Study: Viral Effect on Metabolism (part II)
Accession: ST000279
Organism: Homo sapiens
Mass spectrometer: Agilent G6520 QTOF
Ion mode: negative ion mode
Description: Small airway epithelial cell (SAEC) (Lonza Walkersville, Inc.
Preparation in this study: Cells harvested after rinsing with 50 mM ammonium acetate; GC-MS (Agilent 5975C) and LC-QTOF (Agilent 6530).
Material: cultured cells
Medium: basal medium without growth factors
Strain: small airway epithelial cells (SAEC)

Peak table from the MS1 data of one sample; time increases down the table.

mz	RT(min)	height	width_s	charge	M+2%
561.104	8.04	1.9e3	21	-	-
875.224	8.04	1.6e3	19	1	-
273.010	8.04	1.4e3	19	-	-
223.018	8.04	1.3e3	13	-	-
387.044	8.06	3.6e3	26	-	-
289.073	8.06	1.4e3	20	-	-
490.164	8.08	1.6e3	26	-	-
393.052	8.09	3.5e3	35	-	-
323.113	8.09	1.5e3	40	-	-
137.033	8.09	1.5e3	8	-	-
365.265	8.09	1.4e3	224	-	-
265.015	8.09	1.3e3	7	-	-
180.994	8.11	2.6e3	117	-	-
765.130	8.11	2.1e3	22	-	-
613.053	8.11	1.6e3	18	-	-
291.122	8.11	1.2e3	21	-	-
272.086	8.14	3.3e3	41	-	-
395.048	8.14	1.5e3	29	-	-
316.067	8.14	1.1e3	13	-	-
218.994	8.16	2.5e3	29	-	-
447.000	8.16	2.1e3	26	-	-
388.128	8.16	1.2e3	16	-	-
767.127	8.19	1.3e3	25	-	-
444.995	8.21	2.7e3	23	-	-
823.089	8.21	1.4e3	25	-	-
173.103	8.21	1.3e3	8	-	-
599.076	8.23	3.5e3	27	1	24
265.007	8.23	1.5e3	8	-	-
276.049	8.23	1.1e3	22	-	-
339.040	8.24	1.2e3	8	-	-
285.038	8.26	1.5e3	8	-	-
730.963	8.26	1.2e3	29	-	-
116.968	8.26	1.1e3	17	-	-
430.031	8.28	2.1e3	28	-	-
502.961	8.28	1.7e3	28	-	-
374.072	8.28	1.3e3	31	-	-
504.959	8.29	1.8e3	25	-	-
659.032	8.29	1.2e3	28	-	-
825.085	8.31	1.3e3	28	-	-
202.053	8.31	1.2e3	74	-	-
657.035	8.33	3.8e3	24	-	-
490.981	8.33	2.7e3	25	-	-
257.065	8.33	2.5e3	21	-	-
881.032	8.33	2.2e3	47	1	-
206.021	8.33	2.1e3	31	-	-
487.989	8.33	1.2e3	25	-	-
655.037	8.34	3.3e3	25	-	-
562.917	8.34	1.6e3	24	-	-
433.025	8.36	1.8e3	27	-	-
227.000	8.38	2.4e3	36	-	-
941.004	8.38	1.6e3	27	1	-
129.045	8.38	1.6e3	6	-	-
883.035	8.38	1.6e3	26	-	-
309.071	8.39	3.0e3	35	-	-
712.996	8.39	2.4e3	21	-	-
395.112	8.39	1.7e3	32	-	-
438.029	8.39	1.7e3	27	-	-
774.949	8.39	1.5e3	20	-	-
489.986	8.39	1.3e3	24	-	-
273.007	8.39	1.1e3	16	-	-
453.009	8.39	1.1e3	25	-	-
214.042	8.41	3.4e3	8	-	-
432.027	8.41	1.4e3	22	-	-
560.920	8.41	1.2e3	26	-	-
714.993	8.43	3.1e3	22	1	59
451.010	8.43	1.8e3	28	-	-
772.953	8.44	2.6e3	17	-	-
380.070	8.44	2.4e3	35	-	-
322.939	8.44	2.3e3	27	-	-
265.003	8.44	1.7e3	7	-	-
129.049	8.44	1.5e3	16	-	-
284.957	8.44	1.4e3	32	-	-
832.908	8.44	1.3e3	20	-	-
604.900	8.46	3.9e3	19	1	61
548.939	8.46	3.4e3	21	-	-
282.961	8.46	2.7e3	29	-	-
770.956	8.46	1.7e3	18	-	-
495.985	8.46	1.2e3	24	-	-
1000.958	8.46	1.1e3	18	-	-
380.890	8.48	3.4e3	24	-	-
214.036	8.48	3.4e3	41	-	-
285.031	8.48	1.5e3	16	-	-
440.032	8.48	1.4e3	15	-	-
394.866	8.48	1.3e3	24	-	-
189.006	8.48	1.3e3	14	-	-
494.969	8.48	1.2e3	7	-	-
998.964	8.48	1.1e3	18	-	-
436.850	8.49	3.2e3	20	-	-
662.860	8.49	2.1e3	19	-	-
137.035	8.49	2.1e3	91	-	-
830.914	8.49	1.7e3	18	-	-
664.857	8.49	1.7e3	18	-	-
299.095	8.49	1.5e3	20	-	-
438.849	8.51	2.1e3	23	-	-
269.979	8.51	1.6e3	33	-	-
660.862	8.51	1.2e3	19	2	-
114.020	8.51	1.1e3	34	-	-
602.904	8.53	2.6e3	19	-	-
339.035	8.53	1.4e3	10	-	-
307.006	8.53	1.4e3	21	-	-
720.820	8.53	1.1e3	15	-	-
134.896	8.54	1.8e3	35	-	-
342.915	8.54	1.4e3	19	-	-
689.108	8.54	1.2e3	15	-	-
118.971	8.54	1.2e3	14	-	-
248.043	8.56	3.2e3	97	-	-
434.853	8.56	1.9e3	20	-	-
494.808	8.56	1.7e3	21	-	-
276.050	8.56	1.5e3	14	-	-
340.919	8.56	1.4e3	14	-	-
339.040	8.56	1.3e3	24	-	-
554.763	8.56	1.1e3	13	-	-
552.767	8.56	1.1e3	14	-	-
268.800	8.58	2.9e3	21	-	-
316.061	8.58	1.7e3	12	-	-
496.805	8.58	1.2e3	21	-	-
464.104	8.59	1.5e3	17	-	-
250.040	8.59	1.4e3	30	-	-
594.971	8.59	1.2e3	23	-	-
347.086	8.59	1.1e3	63	-	-
583.010	8.61	1.2e3	14	-	-
749.059	8.61	1.2e3	12	-	-
197.807	8.63	3.0e3	97	-	-
638.971	8.63	3.0e3	14	-	-
152.883	8.63	2.5e3	30	-	-
345.089	8.63	2.5e3	122	-	-
270.797	8.63	2.2e3	20	-	-
289.070	8.63	1.8e3	24	-	-
579.016	8.64	3.3e3	14	1	98
997.016	8.64	2.2e3	10	-	-
311.168	8.64	1.9e3	23	-	-
866.990	8.64	1.6e3	9	-	-
325.184	8.64	1.6e3	102	-	-
406.143	8.64	1.6e3	18	-	-
882.995	8.64	1.6e3	11	-	-
189.006	8.64	1.4e3	5	-	-
465.097	8.66	3.4e3	16	1	-
337.235	8.66	2.4e3	60	-	-
636.975	8.66	2.3e3	14	-	-
956.981	8.66	2.2e3	48	-	-
696.930	8.66	2.2e3	14	-	-
309.075	8.66	2.0e3	12	-	-
640.970	8.66	1.7e3	14	-	-
152.938	8.66	1.7e3	52	-	-
698.927	8.66	1.7e3	13	-	-
347.010	8.66	1.5e3	30	-	-
525.053	8.66	1.3e3	16	-	-
494.964	8.66	1.2e3	76	-	-
150.886	8.68	2.6e3	24	-	-
266.803	8.68	2.2e3	23	-	-
694.945	8.68	2.2e3	17	-	-
305.021	8.68	1.6e3	14	-	-
839.100	8.68	1.5e3	14	-	-
899.059	8.68	1.4e3	14	-	-
723.180	8.69	2.2e3	18	-	-
781.139	8.69	2.0e3	17	-	-
274.051	8.71	3.7e3	116	-	-
841.095	8.71	1.5e3	15	-	-
231.059	8.71	1.4e3	6	-	-
899.051	8.71	1.3e3	16	-	-
474.926	8.71	1.2e3	6	-	-
318.042	8.73	1.7e3	4	-	-
783.135	8.73	1.6e3	14	-	-
411.969	8.73	1.5e3	11	-	-
897.055	8.73	1.1e3	13	-	-
233.002	8.74	1.8e3	42	-	-
426.940	8.74	1.3e3	53	-	-
474.919	8.76	1.5e3	9	-	-
413.965	8.76	1.4e3	15	-	-
359.019	8.76	1.1e3	67	-	-
588.019	8.76	1.1e3	17	-	-
665.221	8.78	2.6e3	18	1	-
313.019	8.81	1.5e3	20	-	-
908.054	8.84	1.3e3	141	-	-
458.979	8.86	1.2e3	7	-	-
236.065	8.88	2.0e3	33	-	-
501.167	8.88	1.9e3	7	-	-
411.046	8.89	2.3e3	10	-	-
276.050	8.89	1.3e3	32	-	-
423.083	8.91	1.9e3	18	-	-
275.051	8.93	1.2e3	68	-	-
161.994	8.96	2.3e3	52	-	-
637.073	8.96	1.7e3	19	-	-
457.148	8.96	1.1e3	13	-	-
378.051	8.96	1.1e3	21	-	-
339.036	8.98	1.2e3	13	-	-
956.980	8.99	1.5e3	16	-	-
761.250	8.99	1.2e3	52	-	-
579.160	9.01	2.2e3	17	-	-
401.023	9.01	1.4e3	60	-	-
364.115	9.03	2.6e3	34	-	-
675.217	9.03	1.1e3	43	-	-
339.039	9.04	1.4e3	50	-	-
790.145	9.04	1.3e3	44	-	-
258.051	9.04	1.2e3	57	-	-
474.105	9.06	1.8e3	31	-	-
695.019	9.06	1.4e3	27	-	-
337.052	9.06	1.2e3	17	-	-
214.018	9.08	2.4e3	8	-	-
388.127	9.08	1.8e3	15	-	-
